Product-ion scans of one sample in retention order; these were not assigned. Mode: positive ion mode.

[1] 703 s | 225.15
207.0309	100
166.9685	79
164.9889	27
108.9896	19
189.0440	13
197.0769	12
123.0727	12
183.0315	9
179.0392	9
169.0128	5
149.0686	5
150.8967	5
182.0832	5
193.0981	4
207.7653	4

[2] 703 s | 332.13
314.0934	100
286.1316	17
304.1299	15
315.1182	11
296.1833	8
272.2190	7
268.2301	6
287.0732	6
313.1644	6
234.1647	6
288.0762	6
276.1386	5

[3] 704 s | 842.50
824.2954	100
825.2842	62
798.2883	32
806.8918	14
780.3170	14
661.3459	14
796.2254	14
761.3715	11
806.2225	9
823.4676	9
573.2808	9
797.1943	9
714.3475	8
695.9500	8
411.2342	8
675.0150	7
537.6243	7
604.9716	6
811.8588	6
748.8981	6
672.5317	6
708.3292	6

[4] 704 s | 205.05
187.0256	100
160.9815	29
177.1098	17
188.0436	17
159.0551	14
163.0183	14
168.9437	11
126.9997	10
156.9283	9
189.9860	8
134.9670	7
145.0227	6
162.0538	5
160.0610	4

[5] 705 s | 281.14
263.0545	100
235.1021	17
245.0231	15
236.0921	13
262.2035	12
253.1092	9
221.2016	9
237.1297	8
249.0227	6
239.0923	6
264.1063	5

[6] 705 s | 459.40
441.1271	100
442.0965	53
414.2420	17
423.0536	14
415.1567	14
397.2440	11
415.9959	10
413.0542	10
423.9703	8
426.9695	7
431.1989	7
400.1271	6
429.2161	6
440.4548	6
395.2113	6
398.4768	5
399.2984	5
385.2966	4
377.3364	4

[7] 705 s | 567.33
549.1017	100
548.3317	31
550.1340	31
531.0821	21
522.9790	15
532.1752	11
536.0844	9
522.3179	9
505.3635	6
440.2534	6
557.6594	6
503.0967	5
521.2067	5
351.0706	5
523.4931	5
453.1491	4
484.8772	4
485.8477	4
439.1304	4

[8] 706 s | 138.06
95.8812	100
119.9698	56
110.0967	53
96.8861	40
109.0205	11
95.0606	9
120.9426	7
104.9740	5

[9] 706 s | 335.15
317.0576	100
288.9649	15
299.0296	14
306.9641	5
318.1418	5
274.9867	4

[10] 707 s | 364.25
346.2328	100
347.0985	42
140.0585	40
320.1962	15
328.1479	14
179.0484	13
207.0577	10
318.2852	10
319.1916	8
161.0995	6
336.3029	6
300.1472	5
345.7308	5
304.0922	5

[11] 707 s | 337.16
319.1006	100
318.3282	14
301.0654	11
291.0531	10
320.1188	8
293.0904	7
292.0066	6
275.1790	5
307.1496	4

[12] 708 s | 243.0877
172.0621	100
200.0306	74
198.0104	68
226.0213	36
225.0260	22
216.0676	11
215.0140	5

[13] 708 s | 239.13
221.0472	100
193.0766	17
179.0338	10
197.0150	9
211.0263	7
175.0748	7
206.9927	6

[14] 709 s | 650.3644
632.1002	100
633.3090	38
632.6686	20
606.0408	18
641.5373	11
614.4822	10
615.2111	8
596.3555	8
586.1779	6
607.2924	6
590.2672	6
588.0052	6
367.0314	6
606.5497	5
620.1778	5
522.2325	5
631.1935	5
603.9393	5
591.3949	4
611.3880	4
533.2108	4
589.4007	4

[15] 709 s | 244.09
173.0344	100
199.0125	94
201.0021	84
226.0078	52
226.9828	50
172.0612	33
200.1164	26
198.0873	25
216.0976	16
217.1004	11
202.2335	6
212.2403	4

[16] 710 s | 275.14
257.0837	100
275.1385	30
247.1729	28
258.0888	24
229.0745	15
135.9633	11
231.0783	10
215.0348	10
233.1024	9
230.1313	7
232.0059	5
245.1238	5
239.1893	5

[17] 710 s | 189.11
170.9868	100
160.9831	45
147.0432	16
147.9320	13
143.0742	13
124.9916	7
118.9049	6
172.0584	6
127.0744	6
144.9825	5
146.0071	5

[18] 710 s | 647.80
630.1634	100
629.1571	86
604.0182	13
611.0720	11
603.2961	10
612.4447	10
520.1868	8
601.1933	8
631.4299	7
594.1826	7
638.2853	7
602.5764	7
616.5134	6
585.2018	5
615.8329	5
568.1479	4
611.9182	4

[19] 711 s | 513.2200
495.1635	100
379.1352	50
496.1188	26
477.1156	17
494.1891	15
361.2055	14
380.2174	12
187.0600	7
468.1524	6
478.2834	6
451.0919	4
481.2892	4
469.1453	4

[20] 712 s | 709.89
691.1535	100
692.2332	52
691.6970	21
664.2194	17
666.2753	14
674.2396	14
665.4384	14
673.0478	14
647.2753	12
581.6777	11
700.8311	9
673.7357	9
624.2739	8
629.7212	8
662.9929	7
647.8112	7
667.7117	7
679.2198	6
464.3726	5
622.1115	5
539.1217	5
632.0295	5

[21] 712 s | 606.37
589.2189	100
588.0605	80
588.5636	30
597.6891	25
562.5508	15
571.0131	14
561.9981	12
544.4751	11
570.2775	11
561.4285	9
596.7301	9
560.1072	9
590.2649	8
502.3689	7
479.4055	7
547.3108	6
579.3361	6
563.2564	5
545.3818	5
524.7795	5
577.8616	5
518.3645	4

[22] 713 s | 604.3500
586.1089	100
587.1901	92
569.1943	71
586.6428	25
568.1686	19
560.1881	18
561.1524	14
542.2515	10
595.2056	10
437.2634	9
530.2144	9
261.1686	8
594.6470	8
459.0526	7
525.1298	6
540.3231	6
581.5989	6
476.3811	5
543.3080	5
440.3311	5
558.8256	5
481.4228	4

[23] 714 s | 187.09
169.0145	100
159.0482	37
145.8981	27
144.9755	17
142.9907	16
170.0632	14
150.9653	11
114.9097	11
140.9751	8
172.1320	8
126.9099	6
109.0363	6
148.1597	5
142.0616	5
128.1614	5
131.0604	4

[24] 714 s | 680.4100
663.2080	100
662.2926	87
644.1229	32
636.1305	32
648.2099	17
661.6689	13
618.2244	13
645.3558	11
670.6877	10
619.3541	9
649.7632	8
586.9436	7
664.2118	7
605.3864	7
248.9519	6
635.0255	6
649.2156	6
639.4958	6
614.3599	6
364.6754	5
599.7595	5
620.3797	5

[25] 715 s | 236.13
218.0896	100
190.0961	12
208.0460	10
219.0266	9
192.0831	6
176.1902	5
163.9768	4
162.0862	4

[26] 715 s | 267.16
249.0974	100
221.0658	14
231.0477	12
223.1818	7
250.0775	7
225.0574	7
207.0913	6
239.1512	5
235.0474	4

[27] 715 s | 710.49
692.2104	100
693.3176	29
667.4389	20
666.1998	17
648.2841	14
674.2242	11
701.4118	10
678.2731	8
630.0319	8
700.6911	8
639.1873	7
646.4681	7
665.3615	6
564.2449	6
620.1023	6
675.1620	5
694.8657	5
664.0898	5
652.0220	5
687.7190	5
644.1242	5
650.2266	4

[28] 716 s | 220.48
202.0576	100
203.0266	77
177.9741	24
193.0100	19
174.0133	16
192.1025	15
174.9982	13
179.1115	12
165.0236	11
176.9821	8
176.0219	7
160.0664	6
161.0383	6
190.0464	5
204.0548	5
191.1579	4
107.0925	4
135.1192	4
151.0525	4
188.1171	4

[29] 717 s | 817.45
799.1212	100
781.2766	25
773.2982	20
800.0500	11
771.5306	10
779.1904	9
745.0814	8
686.4398	7
790.0386	7
795.4952	7
689.2626	7
772.7066	7
670.2667	6
711.0920	6
789.1780	6
757.8110	6
680.2924	6
692.2743	6
763.5250	5
737.3011	5
755.1992	5
801.6310	5

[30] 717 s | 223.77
205.0188	100
206.0208	44
180.9870	22
163.0527	16
164.9382	16
177.0000	15
178.0007	12
195.0339	11
163.9048	7
182.0916	7
167.0533	6
187.1719	6
178.9994	5
195.9245	5
149.0546	5
207.0705	5
166.0553	5
120.9817	4
137.0450	4

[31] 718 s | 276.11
258.0938	100
230.1410	30
232.1786	13
259.0437	13
248.1543	12
234.1080	9
216.1345	7
240.0730	7
244.0889	6
260.1541	4

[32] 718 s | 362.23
344.0822	100
345.1591	28
140.0817	15
316.1522	15
343.2529	11
326.1636	10
318.2155	9
177.0845	8
362.2344	8
317.1790	8
302.2290	5
298.1592	5
327.1228	4

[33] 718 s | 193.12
175.0468	100
108.9314	74
151.0519	50
136.9848	46
82.9380	37
165.0316	26
147.0593	24
134.9696	11
133.0507	8
151.9843	7
107.0672	6
149.0702	5
176.0658	4

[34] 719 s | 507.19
489.1658	100
488.2022	16
463.1675	16
471.1873	16
490.0986	14
462.3510	8
461.1627	8
498.0737	5
379.2151	4
476.1584	4

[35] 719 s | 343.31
281.1601	100
325.0479	82
154.0653	38
197.1410	32
326.1265	26
256.2981	22
255.2427	20
225.2066	19
273.2390	16
298.0659	12
297.0939	9
307.1136	8
283.0895	7
315.0407	6
315.9352	5
311.0540	5
238.0778	4

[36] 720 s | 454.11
326.1389	100
436.1354	69
435.1551	30
266.1316	20
436.9629	17
418.1078	13
409.1698	13
410.2093	9
391.1647	9
445.4532	8
408.1722	6
308.0349	6
417.0864	5
419.2191	5
365.2198	5

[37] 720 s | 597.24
579.2484	100
578.4963	51
580.2373	30
561.0841	16
587.6387	16
553.1479	14
561.9525	12
551.0571	11
535.2560	10
460.2639	9
233.0800	9
533.1426	8
588.3823	8
534.3632	7
520.9042	7
515.2242	5
537.3574	5
552.2480	5
499.4593	5
483.0400	5
347.3264	4
307.1835	4

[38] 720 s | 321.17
303.1065	100
285.0619	13
275.0300	12
293.1166	8
289.0216	7
277.2052	7
261.1942	7
279.0354	6
304.1443	6
276.0869	6
259.1397	5
247.2491	5
257.1154	4

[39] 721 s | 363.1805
345.0852	100
327.1517	19
344.2074	18
346.1823	16
317.0742	14
318.1646	8
140.0174	7
319.0652	6
320.3311	6
299.1467	5
331.2063	5
335.1405	5
303.0749	4

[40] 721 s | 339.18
321.0793	100
322.0774	22
293.1318	15
303.0568	15
295.1340	10
294.0249	8
320.2496	7
279.2454	6
275.0259	5
306.9936	5
285.1183	5
311.1226	5
250.9348	4
330.0705	4
297.1430	4

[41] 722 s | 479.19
461.1287	100
460.2344	58
351.1475	21
443.0746	19
418.0948	15
434.2346	15
462.1396	13
435.2889	10
272.0270	9
442.3043	7
400.0248	7
417.2646	7
273.2575	7
415.0486	6
416.1865	6
419.1600	6
245.0803	6
433.0059	5
222.0974	5
470.2099	5
451.1725	4
436.2679	4

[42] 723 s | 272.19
254.0142	100
212.0672	47
254.9970	22
244.1040	11
227.1331	9
228.0874	9
226.1658	8
159.9957	5
213.0538	5
229.1096	5
230.1308	4
237.1640	4

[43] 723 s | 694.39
676.2793	100
677.1027	72
658.4951	32
675.7062	21
685.3448	16
649.6539	14
632.1406	12
659.3439	12
678.2095	11
684.6533	11
589.0708	11
661.9971	11
650.3879	10
654.0308	9
634.7036	9
648.4372	7
614.1704	6
279.1092	6
630.5959	6
663.5458	6
417.9661	5
525.9921	5

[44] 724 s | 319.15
301.0327	100
273.0759	14
283.1581	13
291.1337	9
258.9990	9
302.0297	7
275.0804	6
287.0441	5
245.1624	5

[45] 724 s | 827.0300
808.2487	100
809.2791	100
783.2311	20
790.0749	19
782.4674	18
790.9868	15
810.7495	12
764.1205	11
745.8274	10
765.5507	10
747.2190	9
433.1909	9
805.1943	8
795.3922	8
807.5551	7
650.2009	7
776.8877	7
755.2379	7
803.7667	7
753.2151	6
583.9103	6
791.5550	6

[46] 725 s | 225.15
207.0633	100
179.0355	12
196.9929	7
183.0160	7
206.2518	6
165.0447	6
207.9382	5
167.0589	5
181.0591	5
189.1010	5

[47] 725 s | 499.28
481.1901	100
455.2503	55
482.2297	32
463.1859	22
456.4174	17
409.2483	13
453.0974	8
391.1730	8
466.9789	7
410.3827	7
442.7689	6
437.3219	6
435.3095	6
152.1239	6
454.3232	5
419.2630	5
436.3232	5
463.9730	5
490.1995	4

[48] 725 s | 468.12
450.0568	100
340.2025	96
449.1065	52
451.0905	26
322.2212	18
458.9825	18
424.0355	12
431.0251	12
432.2154	10
422.2020	9
433.1972	9
423.1758	8
280.1227	8
406.4006	5
408.0371	5
405.1956	5
315.2242	4

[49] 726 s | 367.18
349.0600	100
348.1988	21
350.0536	18
331.1073	14
321.1057	12
303.2010	10
322.0140	7
323.1393	6
305.0643	5
296.1265	4

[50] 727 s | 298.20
280.1107	100
238.1556	72
281.0365	29
253.0754	15
270.0135	15
252.0403	12
191.1622	11
254.1203	10
256.0481	8
263.1696	7
255.0339	6
261.9860	6
234.0581	6
283.1320	5

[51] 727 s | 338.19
320.1737	100
321.0184	29
302.0750	21
292.0118	12
293.1195	11
294.9578	9
310.1637	8
319.2840	8
306.0694	7
274.1420	6
294.1531	6
278.1321	5
303.0988	5
329.0378	4

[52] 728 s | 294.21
276.1331	100
238.1163	31
248.1499	27
277.0178	21
161.0365	9
234.1703	9
250.1815	8
249.1106	7
265.9896	7
231.0566	5
219.9061	5

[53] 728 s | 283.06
265.0757	100
237.0663	97
220.9888	30
239.0819	16
255.0817	15
264.0363	13
238.0296	12
247.0858	6
266.1434	6
241.2068	5
223.0170	4

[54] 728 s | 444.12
426.1491	100
316.2215	39
400.1113	37
425.1501	31
427.0826	16
298.0978	12
408.1692	11
256.1084	10
384.1106	9
366.1160	9
409.0197	7
399.1739	5
364.2891	4
381.3044	4
299.1053	4

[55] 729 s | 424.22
406.2542	100
407.1422	11
378.1516	11
379.0266	5
388.1080	5
380.2065	5
405.2571	5

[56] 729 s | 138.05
95.9477	100
120.0438	40
109.9462	36
96.9728	29
120.9554	7

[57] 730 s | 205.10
187.0224	100
177.0307	32
163.0950	24
158.9530	18
190.1140	7
144.9479	6
120.9174	5
147.0156	5
188.0145	5
106.9484	4

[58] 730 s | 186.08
167.9998	100
140.0646	78
169.0257	22
125.9666	21
97.9289	19
144.0538	19
126.9892	7
138.0741	6
87.9997	5
59.9529	5
142.0547	5
157.9644	4

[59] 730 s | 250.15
205.0948	100
232.0334	52
222.0829	7
204.0953	6
232.9639	6
206.1045	5

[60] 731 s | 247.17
187.0732	100
186.0444	24
229.0525	20
201.1043	6
219.1056	5
230.0678	4

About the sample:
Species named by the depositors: Coral reef sea water
Acquired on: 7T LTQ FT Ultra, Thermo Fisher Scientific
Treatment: off reef seawater
Setting: near-shore hard bottom reef
Method: reverse phase LC, positive ESI, FT-ICR
Material: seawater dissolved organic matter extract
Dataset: MetaboLights MTBLS281 - GNPS Sponge exhalent seawater contains a unique chemical profile of dissolved organic matter
MassIVE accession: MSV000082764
